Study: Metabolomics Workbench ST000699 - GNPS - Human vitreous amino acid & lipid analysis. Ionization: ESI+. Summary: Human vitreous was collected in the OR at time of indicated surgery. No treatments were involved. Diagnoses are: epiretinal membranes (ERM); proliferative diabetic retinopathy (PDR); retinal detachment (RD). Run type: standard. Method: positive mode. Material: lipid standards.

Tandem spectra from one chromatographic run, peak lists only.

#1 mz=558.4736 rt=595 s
59.063:95 88.114:999 155.146:107 327.250:87 355.287:434 369.266:297 369.300:350 375.911:40 383.317:475 392.039:41 397.311:219 397.331:82 444.979:87 453.390:44 498.006:192 541.407:168

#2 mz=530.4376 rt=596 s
57.070:97 88.114:120 95.084:63 109.103:22 127.110:72 127.117:36 155.145:160 270.961:35 327.254:619 341.223:198 341.272:844 355.287:999 369.270:886 369.293:690 383.322:167 470.140:93 530.440:908

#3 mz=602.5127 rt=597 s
88.113:571 102.126:27 161.059:28 217.124:39 327.252:47 329.270:48 343.251:24 441.399:193 537.275:91 602.518:999

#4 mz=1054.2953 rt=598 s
147.065:7 207.032:11 221.084:63 239.095:7 266.999:7 281.052:94 295.104:34 299.062:25 341.018:37 355.070:242 359.028:8 369.122:21 415.037:35 429.089:156 489.056:9 503.108:144 577.127:46 799.181:8 1021.239:7 1037.271:62 1050.904:15 1054.294:999

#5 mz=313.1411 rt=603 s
91.055:882 98.976:82 149.023:999 187.031:39 194.900:40 205.085:309 226.985:81 229.929:43 234.925:44 239.069:44 252.959:30 253.014:35 253.039:30 269.036:41 271.020:39 271.092:31 271.940:356 276.916:47 289.952:142 296.173:52 296.230:57 313.144:385

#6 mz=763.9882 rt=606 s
88.112:36 102.130:9 184.071:45 413.271:14 477.788:11 579.522:21 681.607:18 683.848:13 703.600:18 703.650:27 728.671:14 728.717:28 728.748:14 745.500:14 745.749:19 745.813:14 746.437:14 746.558:9 746.785:91 763.988:999

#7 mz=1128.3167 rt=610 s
207.032:7 221.084:49 225.042:5 239.094:5 281.051:56 295.103:30 299.062:14 341.018:31 355.070:167 359.028:6 369.122:22 415.036:19 429.088:190 489.055:7 503.107:77 577.126:27 651.141:15 873.197:6 1095.259:10 1111.287:67 1124.683:13 1128.312:999

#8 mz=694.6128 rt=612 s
407.257:20 457.365:24 579.533:999 677.584:48 694.610:156

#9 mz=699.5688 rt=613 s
120.965:13 309.134:33 429.244:10 553.243:13 579.532:370 601.515:459 697.257:10 699.566:999

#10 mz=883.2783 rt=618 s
413.277:5 577.796:6 578.820:231 579.784:6 579.821:226 580.828:96 580.849:26 581.834:65 582.870:10 610.871:120 611.884:95 611.921:10 612.881:20 612.902:39 613.905:10 614.883:13 708.734:14 779.119:11 883.275:999

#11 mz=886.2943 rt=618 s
580.828:62 581.833:513 582.838:62 612.881:25 613.889:277 614.890:26 883.452:13 886.292:999

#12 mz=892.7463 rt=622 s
323.099:164 339.092:51 575.378:288 591.375:88 593.391:98 799.627:28 815.636:135 827.660:739 845.672:643 857.707:999 875.717:434 892.744:780

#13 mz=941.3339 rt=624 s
59.062:71 724.620:7 765.160:13 775.063:7 810.102:21 820.115:21 827.177:28 837.107:28 839.113:28 881.049:36 881.110:14 881.449:14 881.575:36 881.600:36 897.051:15 907.285:176 923.165:22 941.329:999

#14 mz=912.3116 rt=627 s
606.845:20 607.851:271 608.858:292 609.866:235 610.872:166 611.878:137 612.884:83 613.889:33 909.379:7 912.314:999

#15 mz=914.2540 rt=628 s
608.857:117 609.866:923 610.873:999 611.879:803 612.885:488 613.891:207 614.893:28 911.388:20

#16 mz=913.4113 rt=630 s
607.853:110 608.861:860 609.867:999 610.873:887 611.879:553 612.885:351 613.890:143 910.383:31

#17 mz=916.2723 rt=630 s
610.873:160 611.878:999 612.885:947 613.892:477 614.894:67 913.397:22

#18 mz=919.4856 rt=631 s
611.897:22 612.887:123 613.891:796 614.894:999 615.903:180 916.390:46

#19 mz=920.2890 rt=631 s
612.884:29 613.891:401 614.896:907 615.899:999 616.902:49

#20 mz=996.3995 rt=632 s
100.112:16 102.129:95 610.880:32 611.887:313 612.872:16 613.885:16 914.256:117 923.303:118 996.409:999

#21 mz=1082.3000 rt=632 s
610.891:69 611.879:83 612.878:104 612.897:80 613.885:150 918.276:51 921.303:65 921.325:34 922.284:68 922.315:34 923.302:51 923.321:68 924.291:160 924.314:471 978.251:34 978.271:52 1002.254:53 1022.208:54 1022.267:531 1023.255:54 1040.248:72 1082.287:999

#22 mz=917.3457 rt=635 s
611.879:68 612.885:651 613.892:399 614.893:43 917.344:999

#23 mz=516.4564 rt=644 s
57.072:28 127.112:72 155.143:37 327.253:563 355.285:999

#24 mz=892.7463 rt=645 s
323.096:171 339.094:46 351.131:22 575.383:262 591.379:83 593.392:134 815.637:103 827.660:687 845.673:598 857.709:999 874.734:33 875.714:341 892.743:756

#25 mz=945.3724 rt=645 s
608.863:64 609.865:165 610.862:67 611.862:33 611.895:46 612.883:40 640.919:185 641.908:45 641.928:129 642.924:82 642.957:13 643.932:92 644.944:67 645.948:38 749.733:9 845.691:14 885.129:42 885.224:28 928.024:8 945.379:999

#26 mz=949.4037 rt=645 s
611.884:11 612.885:148 613.894:81 643.939:17 644.943:339 645.946:170 646.949:11 949.400:999

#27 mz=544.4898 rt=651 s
127.111:37 155.143:57 327.253:86 355.284:999 383.315:698

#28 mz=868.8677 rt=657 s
253.253:24 254.256:20 578.675:20 579.534:527 580.536:999 581.539:973 866.024:31

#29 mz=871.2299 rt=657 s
253.251:22 579.535:149 580.538:407 581.540:919 582.545:999 583.544:597 601.514:70

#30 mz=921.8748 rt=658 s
59.066:999 69.044:251 73.075:98 855.819:504 856.691:883 861.613:886 886.562:128 886.735:642 904.756:259

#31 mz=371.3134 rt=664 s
59.063:248 88.111:150 89.118:45 98.971:48 101.059:70 102.129:32 111.043:135 129.054:407 147.063:97 165.962:62 166.951:138 180.992:65 199.015:68 224.970:208 266.983:105 267.010:175 268.978:999 288.943:173 310.938:85 311.004:141 355.068:91 371.315:458

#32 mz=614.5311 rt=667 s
88.114:708 102.128:92 133.085:21 223.070:109 266.998:150 295.031:251 297.006:158 299.026:174 313.288:65 325.074:149 327.055:99 453.383:156 453.402:300 551.304:215 554.187:86 563.344:999 579.373:462 579.522:645 579.542:220 597.382:514 597.472:89 614.533:408

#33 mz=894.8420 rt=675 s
579.533:370 607.567:765 829.666:65 847.674:38 859.706:66 859.742:17 877.610:23 877.713:35 894.849:999

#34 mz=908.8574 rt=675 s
355.284:20 517.431:15 518.447:27 551.513:15 579.532:55 607.567:719 635.575:22 635.601:51 649.614:34 848.578:53 873.742:19 908.859:999

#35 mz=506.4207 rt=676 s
88.114:238 102.127:56 116.142:999 117.978:40 345.259:103 478.923:161 506.420:331

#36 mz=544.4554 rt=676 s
127.112:46 155.143:63 327.252:66 355.283:999 383.316:612 544.454:581

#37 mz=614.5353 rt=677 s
88.113:469 116.141:47 266.999:99 268.973:43 281.013:161 297.006:45 299.023:54 309.092:42 313.273:85 327.251:69 425.363:66 453.390:47 459.014:58 549.316:42 551.310:42 554.183:85 563.344:133 579.366:135 579.538:130 597.382:120 597.462:59 614.530:999

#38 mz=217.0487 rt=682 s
54.988:21 56.967:63 97.991:30 98.975:999 115.965:51 116.986:55 133.973:50 155.066:24 157.016:55 158.012:769 175.030:30 175.985:170 176.022:160 198.960:30 217.047:164

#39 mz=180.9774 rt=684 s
54.989:98 62.932:128 64.930:112 78.952:136 79.949:159 81.955:106 95.978:67 97.957:113 98.976:999 103.954:89 105.954:135 119.993:160 121.962:363 122.940:276 122.981:400 139.924:150 139.969:972 140.007:185 152.058:78 162.977:131 163.970:331 180.976:243

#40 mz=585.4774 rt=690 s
59.063:334 195.035:38 237.060:34 254.045:35 416.036:45 435.218:34 496.330:37 498.276:49 498.300:37 506.989:37 508.341:236 514.188:50 525.155:227 525.240:126 525.299:101 525.350:63 526.340:114 541.147:115 543.209:39 568.326:26 568.375:157 585.482:999

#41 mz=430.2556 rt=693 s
88.113:999 102.129:90 256.980:103 262.976:58 265.972:47 307.929:150 309.923:63 310.042:113 343.990:40 347.987:67 348.021:67 369.920:55 369.947:41 369.971:41 370.026:55 376.880:42 377.093:42 384.329:126 386.026:84 395.272:128 411.894:72 430.257:578

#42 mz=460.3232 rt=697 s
57.073:39 88.113:34 99.083:21 127.112:116 155.141:43 271.190:526 299.187:83 299.222:999 327.253:481 355.247:29 355.284:420 355.936:20 363.309:47 381.908:27 383.317:29 399.900:26 425.353:45 443.253:27

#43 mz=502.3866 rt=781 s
57.072:34 88.113:56 95.086:28 127.112:82 141.092:29 291.235:15 299.224:25 313.204:63 313.237:80 313.274:35 327.252:489 341.194:17 341.232:609 341.267:440 341.299:17 355.284:203 359.203:27 443.248:32 467.284:17 467.410:213 485.349:93 502.380:999

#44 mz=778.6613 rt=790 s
209.011:29 221.048:103 237.042:94 253.040:24 461.293:48 473.330:160 479.308:31 489.323:45 491.342:167 507.331:30 713.580:20 718.476:27 725.609:55 731.580:32 743.621:999 761.632:290 778.657:875

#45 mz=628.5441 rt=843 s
102.128:189 127.113:17 327.254:80 341.280:23 355.068:26 355.284:237 371.108:19 383.317:67 411.350:126 439.379:393 467.409:538 569.344:29 611.546:17 628.550:999

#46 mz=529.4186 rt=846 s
59.063:436 102.129:53 139.124:211 322.947:16 368.260:25 368.291:17 409.007:44 413.265:93 413.276:18 425.015:45 425.045:27 468.982:57 469.086:85 469.210:109 469.228:19 529.421:999

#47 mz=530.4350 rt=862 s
57.073:44 59.063:83 88.113:209 95.086:40 102.128:29 127.111:77 141.090:41 141.125:49 155.143:48 327.252:533 341.232:279 341.268:439 355.284:999 369.226:96 369.264:684 369.297:441 383.314:61 489.245:31 495.448:101 513.216:45 513.326:39 513.366:39

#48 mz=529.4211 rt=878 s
59.063:449 88.112:11 102.126:35 139.122:112 322.946:52 356.289:22 365.140:67 368.290:30 413.266:40 424.985:112 443.026:25 468.988:25 469.100:126 469.121:59 469.193:59 469.221:42 529.422:999

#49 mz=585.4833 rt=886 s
59.062:353 413.267:86 417.188:11 481.063:23 507.336:17 508.323:12 508.343:46 508.360:12 525.091:35 525.201:35 526.351:30 585.479:999

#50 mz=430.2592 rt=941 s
88.113:999 102.126:106 104.994:76 256.964:70 262.978:57 265.898:29 309.921:46 325.942:24 333.308:32 344.978:98 369.942:194 369.974:67 384.335:69

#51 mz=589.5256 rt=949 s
59.062:434 88.113:160 89.118:17 199.125:86 383.314:17 384.319:34 413.262:222 470.359:104 507.328:79 507.356:39 521.385:120 529.103:40 529.141:81 589.523:999

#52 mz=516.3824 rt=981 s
57.073:29 127.111:75 155.143:37 327.253:580 355.284:999

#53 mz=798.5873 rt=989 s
113.133:22 149.023:202 167.033:61 261.149:48 279.160:88 391.284:999 408.312:39 738.398:23 738.436:35 749.501:22 798.591:175

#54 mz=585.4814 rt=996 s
59.063:327 413.264:64 414.270:23 508.334:94 526.347:13 585.484:999

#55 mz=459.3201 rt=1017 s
69.047:503 88.113:52 256.963:148 278.858:77 301.208:75 320.872:100 338.872:57 338.891:216 338.969:370 354.976:58 356.976:87 357.013:47 380.886:265 380.911:60 398.907:586 398.949:80 398.984:117 416.923:50 417.065:50 442.274:156 442.329:71 459.324:999

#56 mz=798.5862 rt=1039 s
113.133:25 149.023:204 167.033:64 261.148:40 279.158:98 391.283:999 738.443:23 798.583:160

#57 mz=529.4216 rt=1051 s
59.063:565 102.129:12 139.123:167 322.949:15 327.240:22 366.972:16 413.272:50 424.994:17 425.016:68 425.042:17 469.003:53 469.059:18 469.104:40 469.205:71 529.417:999

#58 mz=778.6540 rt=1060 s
193.015:21 209.012:31 221.048:118 237.042:96 239.058:24 461.293:25 473.331:160 479.308:31 489.328:31 491.338:203 507.331:31 725.613:57 731.589:51 743.621:999 760.666:21 761.630:298 778.656:879

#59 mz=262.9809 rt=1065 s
82.999:57 98.976:38 101.009:156 101.950:27 101.972:20 102.969:16 104.993:557 119.019:33 143.019:92 143.036:21 143.054:114 153.859:56 161.030:38 161.067:53 162.006:35 180.979:82 203.078:96 203.113:62 220.970:55 239.906:30 249.905:64 262.982:999

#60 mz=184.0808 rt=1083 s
59.066:35 82.999:657 101.009:999 102.018:23 119.017:173 124.025:612 142.033:55 142.046:27 143.016:141 143.054:566 161.029:63 161.063:378 184.080:181

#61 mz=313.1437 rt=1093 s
91.055:793 98.977:114 121.031:54 149.022:999 205.085:202 210.913:29 234.896:125 239.070:30 271.937:192 277.160:65

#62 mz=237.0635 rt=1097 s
98.976:999 113.952:43 116.985:68 136.921:26 154.981:44 158.997:579 159.033:138 177.008:117 177.043:52 219.018:94 219.053:83

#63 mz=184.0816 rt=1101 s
82.999:902 101.009:999 111.005:64 119.020:172 124.024:539 125.026:68 138.094:25 142.035:209 143.018:201 143.032:47 143.056:250 161.027:45 161.064:166 161.087:27

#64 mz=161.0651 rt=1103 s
79.054:327 82.997:537 83.008:302 83.998:169 91.058:422 100.956:222 100.971:999 101.010:481 102.129:558 121.066:243 133.102:255 143.052:220 143.068:528 144.070:398 145.069:532 146.062:400

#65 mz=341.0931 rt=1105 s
98.975:78 130.930:41 152.060:31 154.937:39 158.997:94 165.068:37 172.943:53 172.958:38 210.867:32 214.957:206 216.925:49 218.933:43 228.092:47 229.041:69 232.968:82 240.989:45 256.959:90 258.968:53 260.960:35 296.956:237 322.986:126 341.094:999
